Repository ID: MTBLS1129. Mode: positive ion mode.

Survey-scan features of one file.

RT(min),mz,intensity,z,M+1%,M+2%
0.67,282.903,2.1e3,-,-,-
0.67,313.062,2.2e3,-,-,-
0.68,282.119,5.1e3,-,-,-
0.69,158.154,1.4e4,1,9,-
0.69,153.040,1.3e4,-,-,-
0.70,236.992,4.8e3,-,-,-
0.70,290.135,1.2e4,-,-,-
0.71,112.978,3.6e3,-,-,-
0.71,184.001,3.1e3,-,-,-
0.72,218.977,2.8e3,-,-,-
0.73,266.888,2.2e3,-,-,-
0.73,484.114,2.1e3,1,23,-
0.74,255.000,4.8e3,-,-,-
0.74,173.929,2.3e3,-,-,-
0.74,248.149,9.4e3,1,12,-
0.74,325.919,3.6e3,-,-,-
0.74,182.985,3.1e3,-,-,-
0.75,279.910,2.9e3,-,-,-
0.75,282.907,2.3e3,1,20,-
0.76,272.933,3.7e3,-,-,-
0.76,274.965,3.7e3,-,-,-
0.77,271.916,2.4e3,-,-,-
0.77,261.898,2.3e3,-,-,-
0.77,307.911,2.3e3,-,-,-
0.77,258.979,2.3e3,-,-,-
0.77,239.966,3.4e3,-,-,-
0.77,266.885,2.3e3,-,-,-
0.79,219.132,8.3e3,-,-,-
0.79,236.992,3.0e3,-,-,-
0.79,219.135,9.1e3,-,-,-
0.79,231.907,3.9e3,-,-,-
0.80,257.979,1.1e4,-,-,-
0.82,173.000,4.5e3,-,-,-
0.83,218.980,3.3e3,-,-,-
0.83,412.983,3.9e3,-,-,-
0.83,347.039,3.5e3,-,-,-
0.83,272.936,3.1e3,-,-,-
0.84,181.025,7.1e3,-,-,-
0.84,130.016,4.5e3,-,-,-
0.84,380.992,2.6e3,-,-,-
0.84,346.019,4.5e3,-,-,-
0.84,162.529,4.2e3,-,-,-
0.84,388.067,2.9e3,-,-,-
0.84,180.540,2.1e3,-,-,-
0.85,113.034,1.2e4,-,-,-
0.85,171.534,6.9e3,-,-,-
0.85,313.053,5.5e3,1,27,-
0.85,258.130,5.2e3,-,-,-
0.85,227.075,2.8e3,-,-,-
0.85,269.160,6.5e3,1,14,-
0.85,401.049,4.8e3,-,-,-
0.85,210.020,2.4e3,-,-,-
0.86,216.017,1.5e4,-,-,-
0.86,156.980,6.5e3,-,-,-
0.86,251.084,3.0e3,-,-,-
0.86,198.007,5.2e3,-,-,-
0.87,286.937,3.3e3,-,-,-
0.87,283.024,3.1e3,-,-,-
0.87,200.040,2.4e3,-,-,-
0.87,91.054,3.0e3,-,-,-
0.88,119.048,1.0e4,1,10,-
0.88,317.996,2.3e3,-,-,-
0.88,147.043,1.1e4,-,-,-
0.88,266.033,8.3e3,-,-,-
0.88,218.977,2.5e3,-,-,-
0.89,349.982,3.4e3,-,-,-
0.91,239.966,3.5e3,1,27,-
0.91,218.974,2.5e3,-,-,-
0.92,378.032,2.4e3,-,-,-
0.92,189.520,2.9e3,-,-,-
0.93,360.023,7.4e3,1,11,-
0.93,304.065,3.1e3,-,-,-
0.93,301.076,2.3e3,-,-,-
0.93,216.053,4.9e3,-,-,-
0.93,132.102,3.4e3,-,-,-
0.93,86.096,2.9e3,-,-,-
0.94,322.076,9.0e3,-,-,-
0.94,419.060,4.6e3,1,17,-
0.94,180.516,3.1e3,-,-,-
0.94,344.057,7.1e3,-,-,-
0.94,443.975,2.1e3,-,-,-
0.95,145.001,5.0e3,-,-,-
0.95,248.149,6.8e3,-,-,-
0.96,218.977,2.8e3,-,-,-
0.96,241.999,2.5e3,-,-,-
0.96,263.928,3.0e3,-,-,-
0.97,159.968,1.5e4,-,-,-
0.97,255.945,9.7e3,-,-,-
0.97,231.907,3.9e3,-,-,-
0.97,220.166,2.1e3,-,-,-
0.97,257.975,1.2e4,-,-,-
0.98,189.053,2.1e3,-,-,-
0.98,338.948,3.4e3,1,26,-
0.98,236.992,3.2e3,-,-,-
0.99,275.987,2.5e3,-,-,-
0.99,219.132,2.1e3,-,-,-
0.99,271.916,2.4e3,-,-,-
1.01,132.101,8.8e3,-,-,-
1.01,86.096,3.7e3,-,-,-
1.01,275.090,3.3e3,-,-,-
1.01,359.041,2.6e3,-,-,-
1.02,198.940,1.4e4,-,-,-
1.02,318.878,1.2e4,-,-,-
1.02,77.039,1.1e4,-,-,-
1.02,88.022,1.1e4,-,-,-
1.02,231.908,9.2e3,-,-,-
1.02,100.112,7.7e3,-,-,-
1.02,350.834,6.7e3,-,-,-
1.02,151.035,5.8e3,-,-,-
1.02,133.102,4.2e3,-,-,-
1.02,428.001,4.1e3,-,-,-
1.02,232.031,2.9e3,-,-,-
1.02,216.950,2.3e3,-,-,-
1.02,101.949,2.3e3,-,-,-
1.03,320.089,5.6e3,1,17,-
1.03,182.985,3.6e3,-,-,-
1.03,300.006,3.5e3,-,-,-
1.03,250.080,3.4e3,-,-,-
1.03,216.053,1.2e4,-,-,-
1.04,174.148,3.3e3,-,-,-
1.05,339.079,4.3e3,-,-,-
1.06,357.076,4.3e3,-,-,-
1.06,355.074,1.1e4,-,-,-
1.06,298.570,1.0e4,2,25,-
1.06,338.041,6.2e3,2,28,-
1.06,412.987,5.4e3,2,28,-
1.06,364.003,4.4e3,2,31,-
1.06,394.014,4.4e3,2,37,-
1.06,217.707,4.1e3,-,-,-
1.06,328.053,3.6e3,2,28,-
1.06,393.521,2.9e3,-,-,-
1.06,405.001,2.8e3,2,39,-
1.06,242.562,2.6e3,-,-,-
1.06,670.076,2.3e3,2,52,-
1.07,635.135,1.4e4,1,28,21
1.07,130.049,1.0e4,-,-,-
1.07,538.129,8.4e3,1,21,11
1.07,353.016,8.0e3,2,32,-
1.07,319.066,6.8e3,2,26,-
1.07,689.052,5.4e3,1,28,-
1.07,409.084,4.7e3,1,15,-
1.07,673.082,3.9e3,1,30,20
1.07,379.018,3.8e3,2,41,-
1.07,317.050,2.7e3,-,-,-
1.07,301.075,2.6e3,-,-,-
1.07,347.026,2.6e3,2,29,-
1.07,317.544,2.4e3,-,-,-
1.07,334.042,7.8e3,2,30,-
1.07,275.566,6.9e3,-,-,-
1.07,269.566,4.4e3,2,19,-
1.07,387.005,4.1e3,-,-,-
1.07,356.017,2.6e3,-,-,-
1.07,667.078,2.5e3,1,29,-
1.07,666.074,2.1e3,-,-,-
1.09,218.977,2.5e3,-,-,-
1.09,241.156,2.4e3,-,-,-
1.09,257.979,1.1e4,-,-,-
1.10,236.986,3.4e3,-,-,-
1.11,189.007,3.3e3,-,-,-
1.12,218.974,2.9e3,-,-,-
1.12,220.169,2.3e3,-,-,-
1.14,112.006,2.8e3,-,-,-
1.14,215.092,6.9e3,-,-,-
1.14,261.898,2.3e3,-,-,-
1.15,263.928,3.1e3,-,-,-
1.16,274.965,4.8e3,-,-,-
1.16,271.916,2.9e3,-,-,-
1.18,289.926,7.4e3,-,-,-
1.18,146.976,2.1e3,-,-,-
1.18,282.903,3.0e3,-,-,-
1.18,175.047,2.8e3,-,-,-
1.19,279.907,2.9e3,-,-,-
1.19,167.549,2.2e3,-,-,-
1.20,218.151,9.9e3,-,-,-
1.20,272.933,4.8e3,-,-,-
1.22,272.936,4.4e3,-,-,-
1.22,325.915,3.4e3,-,-,-
1.22,218.977,3.2e3,-,-,-
1.22,241.995,2.7e3,-,-,-
1.23,255.000,4.7e3,-,-,-
1.23,420.904,2.2e3,-,-,-
1.23,231.907,4.4e3,-,-,-
1.23,191.939,2.2e3,-,-,-
1.24,258.979,2.9e3,-,-,-
1.25,111.009,2.7e3,-,-,-
1.25,176.971,2.2e3,-,-,-
1.26,239.966,4.7e3,-,-,-
1.27,274.114,4.9e3,-,-,-
1.27,158.961,6.3e3,-,-,-
1.27,352.056,4.0e3,1,19,-
1.27,330.025,3.2e3,1,17,52
1.27,282.903,2.9e3,-,-,-
1.27,216.083,2.7e3,-,-,-
1.27,153.064,2.1e3,-,-,-
1.28,119.034,5.0e3,-,-,-
1.28,255.000,4.6e3,-,-,-
1.28,259.974,2.4e3,-,-,-
1.31,255.945,1.2e4,-,-,-
1.32,241.999,3.2e3,-,-,-
1.32,282.903,2.9e3,-,-,-
